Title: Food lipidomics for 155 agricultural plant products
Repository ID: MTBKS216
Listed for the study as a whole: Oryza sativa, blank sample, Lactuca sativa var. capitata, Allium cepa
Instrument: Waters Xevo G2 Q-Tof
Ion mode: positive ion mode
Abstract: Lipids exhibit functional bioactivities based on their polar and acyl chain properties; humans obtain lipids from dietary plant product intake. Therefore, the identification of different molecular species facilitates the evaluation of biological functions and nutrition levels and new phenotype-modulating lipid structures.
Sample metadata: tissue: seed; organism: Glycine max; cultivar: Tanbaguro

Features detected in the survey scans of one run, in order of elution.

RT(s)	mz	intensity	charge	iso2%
228	616.4988	8.0e2	-	-
230	803.5622	8.6e2	-	-
236	713.5050	1.2e3	-	-
236	205.0879	9.6e2	-	-
236	718.5461	5.5e2	-	-
238	760.5454	1.7e3	-	-
238	779.5511	9.6e2	-	-
242	781.9284	1.0e3	-	-
246	688.5011	1.8e3	-	-
246	251.1823	8.4e2	-	-
246	428.3802	7.2e2	-	-
249	392.2854	1.8e3	-	-
249	795.5859	7.0e2	-	-
251	429.3693	1.8e3	-	-
251	601.5210	1.0e3	-	-
251	960.7605	6.3e2	-	-
253	759.0691	1.9e3	-	-
253	759.2322	8.7e2	-	-
255	184.0741	1.7e3	-	-
256	728.5083	2.1e3	1	-
256	822.5423	1.3e3	-	-
256	251.1915	8.0e2	-	-
260	738.5039	1.8e3	-	-
262	807.5545	7.8e2	-	-
264	652.5497	1.2e3	-	-
264	577.5190	6.2e2	-	-
266	690.5063	1.2e3	-	-
266	794.5579	6.9e2	-	-
266	260.1548	6.1e2	-	-
268	764.6116	2.0e3	-	-
268	748.5762	2.0e3	-	-
268	771.5679	1.5e3	-	-
268	603.5358	1.0e3	-	-
270	190.9585	1.7e3	-	-
270	712.4898	7.6e2	-	-
270	371.3145	7.2e2	-	-
270	251.1763	6.4e2	-	-
272	149.0250	2.0e3	-	-
272	814.5991	1.7e3	-	-
272	940.7238	1.5e3	-	-
272	115.0764	7.1e2	-	-
272	139.0742	6.7e2	-	-
272	193.1477	5.5e2	-	-
274	227.1290	1.5e3	-	-
274	171.1494	1.3e3	-	-
274	255.1551	5.7e2	-	-
275	944.7455	2.0e3	-	-
275	121.1246	1.3e3	-	-
275	787.7984	8.2e2	-	-
277	787.0464	9.2e2	-	-
279	786.2751	9.9e2	-	-
279	787.7506	9.1e2	-	-
279	787.8389	6.5e2	-	-
279	237.1627	5.5e2	-	-
281	227.1240	1.7e3	-	-
281	786.2327	9.9e2	-	-
281	712.5026	7.8e2	-	-
281	151.0998	5.8e2	-	-
281	114.0928	5.6e2	-	-
283	943.7580	1.3e3	-	-
283	815.6284	1.3e3	-	-
283	251.1880	1.2e3	-	-
283	246.1700	6.8e2	-	-
283	141.0900	6.2e2	-	-
283	255.2007	6.2e2	-	-
285	211.1335	1.0e3	-	-
285	193.1193	8.3e2	-	-
285	706.5477	6.9e2	-	-
285	155.1101	6.4e2	-	-
285	119.0896	5.6e2	-	-
287	732.5707	1.4e3	-	-
287	690.5212	9.4e2	-	-
287	205.0881	9.2e2	-	-
288	582.5100	2.0e3	1	-
288	943.7155	1.5e3	-	-
288	661.5532	8.4e2	-	-
288	207.1528	6.7e2	-	-
288	197.1183	5.6e2	-	-
290	539.5413	1.7e3	-	-
290	732.5426	7.8e2	-	-
290	144.9814	6.8e2	-	-
290	211.1004	5.6e2	-	-
290	695.4588	5.4e2	-	-
291	595.5846	2.0e3	-	-
291	429.3732	1.7e3	1	-
291	393.2926	1.0e3	-	-
291	253.1437	8.4e2	-	-
291	165.0903	7.7e2	-	-
291	241.1421	7.5e2	-	-
292	171.1073	6.4e2	-	-
293	188.9578	1.4e3	-	-
293	201.1134	1.0e3	-	-
293	816.5722	7.4e2	-	-
293	399.3539	7.1e2	-	-
293	803.6735	7.1e2	-	-
293	781.5462	6.9e2	-	-
293	229.1437	9.6e2	-	-
293	123.0807	8.0e2	-	-
293	207.1601	6.9e2	-	-
293	151.0954	6.7e2	-	-
293	243.1222	6.4e2	-	-
293	223.1319	5.9e2	-	-
293	111.0853	5.8e2	-	-
294	149.0229	2.0e3	-	-
295	810.6187	8.2e2	-	-
295	267.1486	7.2e2	-	-
295	255.1643	6.0e2	-	-
295	280.1623	5.5e2	-	-
295	167.1118	5.4e2	-	-
295	169.0879	1.5e3	-	-
295	622.5323	1.4e3	-	-
295	205.0852	9.1e2	-	-
295	948.6898	5.9e2	-	-
296	622.5471	1.8e3	-	-
296	225.1125	7.6e2	-	-
296	228.1292	7.6e2	-	-
296	949.7157	6.7e2	-	-
296	842.5988	5.4e2	-	-
297	650.5695	1.1e3	-	-
297	781.5681	8.9e2	-	-
297	927.7504	7.8e2	-	-
297	195.1278	7.4e2	-	-
297	260.1513	6.9e2	-	-
299	228.1961	2.0e3	-	-
299	337.2725	1.5e3	-	-
299	712.4805	1.4e3	-	-
299	838.6393	1.2e3	-	-
299	708.5777	9.0e2	-	-
301	573.4824	1.5e3	-	-
301	211.1337	1.3e3	-	-
301	678.5745	1.1e3	-	-
301	764.6402	8.0e2	-	-
301	623.5258	7.3e2	-	-
301	102.0924	7.0e2	-	-
301	650.5443	7.0e2	-	-
301	156.1093	6.2e2	-	-
303	946.7399	1.7e3	-	-
305	747.5596	1.2e3	-	-
305	101.0610	7.8e2	-	-
307	399.3434	9.0e2	-	-
307	167.1069	6.9e2	-	-
307	185.1194	6.6e2	-	-
309	820.6206	1.2e3	-	-
309	961.7545	9.9e2	-	-
310	690.5013	1.9e3	-	-
310	716.5201	1.1e3	-	-
310	211.1310	9.8e2	-	-
310	209.1208	8.2e2	-	-
310	197.1182	6.4e2	-	-
310	151.0940	6.1e2	-	-
311	1020.7035	1.7e3	1	-
311	227.1280	1.7e3	-	-
311	623.5343	9.9e2	-	-
311	918.7344	9.3e2	-	-
311	875.7177	9.1e2	1	-
311	171.1431	8.9e2	-	-
311	171.1003	6.5e2	-	-
311	660.5578	5.5e2	-	-
311	169.0855	1.6e3	-	-
311	123.0801	1.1e3	-	-
311	712.4913	1.0e3	-	-
311	958.7418	9.1e2	-	-
311	267.1556	6.5e2	-	-
311	444.4013	6.1e2	-	-
311	137.0979	5.5e2	-	-
311	942.7339	2.1e3	1	-
311	279.1588	2.0e3	-	-
311	213.1121	1.2e3	-	-
311	789.6045	1.2e3	-	-
311	584.5222	9.4e2	1	-
311	399.3487	8.7e2	-	-
311	244.1559	6.2e2	-	-
311	185.1211	5.4e2	-	-
312	123.0843	8.3e2	-	-
312	958.7220	7.5e2	-	-
312	272.1555	6.1e2	-	-
312	781.5558	6.0e2	-	-
312	195.1229	5.7e2	-	-
312	153.0916	5.4e2	-	-
313	190.9571	1.1e3	-	-
313	780.5395	7.2e2	-	-
313	193.1466	6.9e2	-	-
313	831.6629	6.2e2	-	-
315	681.5775	1.6e3	-	-
315	155.1069	1.1e3	-	-
315	701.4042	8.0e2	-	-
315	269.1338	6.6e2	-	-
315	217.1068	5.7e2	-	-
316	726.6225	1.3e3	1	-
318	841.6591	9.7e2	-	-
318	691.5045	8.4e2	-	-
318	960.7532	7.0e2	-	-
319	951.7256	1.9e3	-	-
319	171.1492	1.1e3	-	-
319	846.6133	7.2e2	-	-
319	780.5704	7.1e2	-	-
319	141.0911	5.6e2	-	-
321	783.5808	1.5e3	-	-
321	399.3347	7.9e2	-	-
321	707.5886	6.4e2	-	-
